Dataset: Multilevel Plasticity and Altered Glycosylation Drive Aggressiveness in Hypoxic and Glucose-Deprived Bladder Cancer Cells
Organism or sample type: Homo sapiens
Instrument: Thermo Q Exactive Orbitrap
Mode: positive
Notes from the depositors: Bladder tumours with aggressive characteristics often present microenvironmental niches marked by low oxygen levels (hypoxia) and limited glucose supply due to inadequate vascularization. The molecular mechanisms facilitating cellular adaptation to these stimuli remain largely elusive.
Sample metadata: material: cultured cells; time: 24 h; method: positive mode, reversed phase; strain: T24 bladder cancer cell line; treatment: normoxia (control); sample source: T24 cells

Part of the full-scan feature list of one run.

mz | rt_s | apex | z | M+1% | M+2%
199.0968 | 161 | 1.0e5 | - | - | -
141.0368 | 161 | 9.8e4 | - | - | -
143.0454 | 161 | 8.3e4 | - | - | -
127.9824 | 161 | 5.9e4 | - | - | -
81.0535 | 161 | 5.4e4 | - | - | -
140.9513 | 163 | 2.0e5 | - | - | -
113.9681 | 163 | 1.6e5 | - | - | -
193.1224 | 163 | 1.3e5 | - | - | -
325.9204 | 163 | 1.1e5 | - | - | -
131.0858 | 163 | 7.6e4 | - | - | -
110.0512 | 163 | 5.5e4 | - | - | -
309.9480 | 163 | 5.4e4 | - | - | -
98.5386 | 163 | 5.4e4 | - | - | -
149.0295 | 163 | 4.8e4 | - | - | -
193.0653 | 164 | 2.1e5 | - | - | -
121.0290 | 165 | 1.8e5 | - | - | -
83.0153 | 165 | 7.8e4 | - | - | -
202.1018 | 165 | 6.7e4 | - | - | -
138.0629 | 165 | 6.1e4 | - | - | -
329.9330 | 165 | 5.5e4 | - | - | -
256.0629 | 166 | 1.7e5 | - | - | -
136.0286 | 166 | 7.8e4 | - | - | -
249.1848 | 166 | 6.8e4 | - | - | -
172.1332 | 168 | 3.3e5 | - | - | -
153.1387 | 168 | 2.5e5 | - | - | -
190.9443 | 168 | 1.3e5 | - | - | -
257.1722 | 168 | 1.2e5 | - | - | -
210.0893 | 168 | 9.1e4 | - | - | -
166.0864 | 168 | 6.3e4 | - | - | -
197.0371 | 168 | 6.2e4 | - | - | -
177.0911 | 169 | 9.0e4 | - | - | -
98.5157 | 169 | 7.7e4 | - | - | -
109.0111 | 169 | 7.7e4 | - | - | -
281.1650 | 169 | 6.7e4 | - | - | -
141.1273 | 169 | 6.6e4 | - | - | -
462.1462 | 169 | 6.6e4 | - | - | -
202.0165 | 169 | 6.1e4 | - | - | -
308.0804 | 170 | 3.1e5 | - | - | -
122.5362 | 170 | 2.8e5 | - | - | -
135.0606 | 170 | 2.0e5 | - | - | -
143.5508 | 170 | 1.6e5 | - | - | -
265.0157 | 170 | 1.4e5 | - | - | -
189.1100 | 170 | 1.2e5 | - | - | -
283.0262 | 170 | 1.1e5 | - | - | -
133.0649 | 170 | 1.1e5 | - | - | -
528.4986 | 170 | 9.0e4 | - | - | -
147.0804 | 171 | 3.2e5 | - | - | -
423.9770 | 171 | 9.4e4 | - | - | -
412.9837 | 171 | 7.5e4 | - | - | -
273.1671 | 173 | 2.0e5 | - | - | -
136.0383 | 173 | 1.1e5 | - | - | -
113.9768 | 173 | 8.6e4 | - | - | -
225.1098 | 173 | 6.7e4 | - | - | -
148.0758 | 173 | 6.2e4 | - | - | -
249.0433 | 173 | 5.5e4 | - | - | -
280.9931 | 173 | 5.1e4 | - | - | -
90.0090 | 174 | 2.7e5 | - | - | -
355.0631 | 174 | 2.2e5 | - | - | -
136.0049 | 174 | 1.3e5 | - | - | -
113.9512 | 174 | 1.0e5 | - | - | -
150.9511 | 174 | 7.2e4 | - | - | -
117.0913 | 174 | 7.2e4 | - | - | -
219.1128 | 174 | 5.6e4 | - | - | -
309.1265 | 175 | 1.7e5 | - | - | -
113.9599 | 175 | 1.6e5 | - | - | -
197.1173 | 175 | 8.6e4 | - | - | -
202.1018 | 175 | 8.3e4 | - | - | -
173.0785 | 175 | 6.3e4 | - | - | -
105.4925 | 176 | 6.9e4 | - | - | -
127.0214 | 176 | 6.1e4 | - | - | -
182.9768 | 176 | 5.6e4 | - | - | -
90.0090 | 179 | 2.5e5 | - | - | -
174.1853 | 179 | 1.6e5 | - | - | -
98.5155 | 179 | 9.8e4 | - | - | -
143.0349 | 179 | 6.6e4 | - | - | -
318.8863 | 180 | 1.0e5 | - | - | -
232.9675 | 180 | 7.6e4 | - | - | -
130.0435 | 180 | 6.7e4 | - | - | -
120.5278 | 180 | 6.3e4 | - | - | -
148.4746 | 180 | 5.2e4 | - | - | -
127.0756 | 181 | 2.1e5 | - | - | -
249.9385 | 181 | 6.2e4 | - | - | -
127.0469 | 181 | 5.9e4 | - | - | -
124.0760 | 181 | 5.4e4 | - | - | -
82.0658 | 183 | 1.7e5 | - | - | -
383.2636 | 183 | 1.1e5 | - | - | -
254.0472 | 184 | 1.0e5 | - | - | -
178.1590 | 184 | 9.2e4 | - | - | -
227.1640 | 184 | 9.2e4 | - | - | -
178.9460 | 184 | 7.5e4 | - | - | -
462.1464 | 184 | 6.2e4 | - | - | -
182.9192 | 184 | 6.2e4 | - | - | -
102.0635 | 184 | 5.8e4 | - | - | -
245.9479 | 185 | 1.0e5 | - | - | -
202.1437 | 185 | 9.0e4 | - | - | -
285.1672 | 185 | 7.5e4 | - | - | -
149.0599 | 185 | 6.4e4 | - | - | -
267.1565 | 185 | 6.2e4 | - | - | -
217.1071 | 187 | 2.4e5 | - | - | -
185.1168 | 187 | 1.1e5 | - | - | -
222.9609 | 187 | 8.5e4 | - | - | -
209.1536 | 187 | 7.6e4 | - | - | -
99.5128 | 187 | 7.6e4 | - | - | -
239.0889 | 188 | 7.2e4 | - | - | -
146.0387 | 188 | 6.2e4 | - | - | -
203.0590 | 188 | 5.9e4 | - | - | -
254.0966 | 189 | 3.4e5 | - | - | -
251.1641 | 189 | 1.9e5 | - | - | -
155.0597 | 189 | 1.5e5 | - | - | -
221.0597 | 189 | 1.5e5 | - | - | -
93.0705 | 189 | 8.1e4 | - | - | -
110.0165 | 189 | 5.3e4 | - | - | -
239.0476 | 190 | 2.3e5 | - | - | -
283.0607 | 190 | 1.8e5 | - | - | -
171.1018 | 190 | 1.0e5 | - | - | -
190.1590 | 190 | 9.9e4 | - | - | -
142.9940 | 190 | 8.2e4 | - | - | -
153.9983 | 190 | 6.7e4 | - | - | -
125.9912 | 190 | 6.0e4 | - | - | -
233.9666 | 190 | 5.9e4 | - | - | -
140.1150 | 190 | 5.9e4 | - | - | -
162.0995 | 190 | 5.8e4 | - | - | -
98.4866 | 190 | 5.6e4 | - | - | -
154.9386 | 192 | 1.1e5 | - | - | -
309.1670 | 192 | 7.5e4 | - | - | -
206.1175 | 192 | 6.4e4 | - | - | -
281.1652 | 192 | 6.1e4 | - | - | -
193.1223 | 192 | 5.7e4 | - | - | -
197.1173 | 193 | 2.3e5 | - | - | -
115.9644 | 193 | 1.9e5 | - | - | -
162.9736 | 193 | 9.7e4 | - | - | -
186.1853 | 193 | 9.6e4 | - | - | -
281.0945 | 193 | 7.4e4 | - | - | -
163.1328 | 194 | 2.7e5 | - | - | -
186.2217 | 194 | 8.4e4 | - | - | -
164.1071 | 194 | 7.3e4 | - | - | -
249.1848 | 194 | 6.6e4 | - | - | -
71.9410 | 194 | 5.8e4 | - | - | -
610.1826 | 194 | 5.2e4 | - | - | -
167.1543 | 195 | 2.0e5 | - | - | -
221.0168 | 195 | 1.4e5 | - | - | -
299.9131 | 195 | 1.3e5 | - | - | -
114.9613 | 195 | 1.1e5 | - | - | -
107.0707 | 195 | 8.3e4 | - | - | -
179.9903 | 197 | 3.4e5 | - | - | -
97.9693 | 197 | 3.3e5 | - | - | -
230.8899 | 197 | 3.2e5 | - | - | -
90.0090 | 197 | 2.8e5 | - | - | -
331.2046 | 197 | 1.9e5 | - | - | -
297.9255 | 197 | 1.7e5 | - | - | -
103.0168 | 197 | 1.0e5 | - | - | -
162.9494 | 197 | 9.1e4 | - | - | -
137.0001 | 197 | 7.6e4 | - | - | -
115.9681 | 197 | 6.8e4 | - | - | -
209.1176 | 197 | 5.6e4 | - | - | -
246.9462 | 198 | 2.5e5 | - | - | -
259.8938 | 199 | 3.1e5 | - | - | -
113.9973 | 199 | 1.3e5 | - | - | -
177.9577 | 199 | 7.4e4 | - | - | -
280.9929 | 199 | 5.6e4 | - | - | -
170.1540 | 200 | 8.4e4 | - | - | -
156.9840 | 200 | 7.4e4 | - | - | -
193.1588 | 200 | 6.1e4 | - | - | -
248.1645 | 202 | 1.3e5 | - | - | -
105.0339 | 202 | 8.5e4 | - | - | -
117.9598 | 202 | 7.2e4 | - | - | -
125.9487 | 202 | 6.3e4 | - | - | -
186.1489 | 202 | 6.1e4 | - | - | -
113.9716 | 203 | 2.9e5 | - | - | -
175.1118 | 203 | 6.8e4 | - | - | -
225.1484 | 203 | 6.8e4 | - | - | -
165.0510 | 203 | 6.0e4 | - | - | -
151.0965 | 204 | 1.1e5 | - | - | -
309.2268 | 204 | 1.1e5 | - | - | -
150.9511 | 204 | 7.8e4 | - | - | -
309.9481 | 204 | 6.6e4 | - | - | -
259.0164 | 205 | 2.9e5 | - | - | -
255.9385 | 205 | 1.8e5 | - | - | -
113.9599 | 205 | 1.8e5 | - | - | -
243.0441 | 205 | 1.7e5 | - | - | -
217.9901 | 205 | 1.4e5 | - | - | -
154.9837 | 205 | 1.4e5 | - | - | -
343.2089 | 205 | 1.2e5 | - | - | -
202.0169 | 205 | 9.7e4 | - | - | -
141.9488 | 205 | 9.6e4 | - | - | -
125.9816 | 205 | 7.1e4 | - | - | -
141.1273 | 205 | 5.7e4 | - | - | -
136.0140 | 207 | 3.2e5 | - | - | -
90.0090 | 207 | 3.0e5 | - | - | -
113.9594 | 207 | 2.5e5 | - | - | -
136.0163 | 207 | 2.0e5 | - | - | -
154.9831 | 207 | 1.9e5 | - | - | -
83.0382 | 207 | 1.7e5 | - | - | -
241.0682 | 207 | 1.2e5 | - | - | -
114.0985 | 207 | 9.7e4 | - | - | -
84.0859 | 207 | 8.1e4 | - | - | -
185.1171 | 207 | 6.4e4 | - | - | -
110.0163 | 207 | 6.2e4 | - | - | -
127.0215 | 207 | 5.5e4 | - | - | -
136.0292 | 208 | 2.8e5 | - | - | -
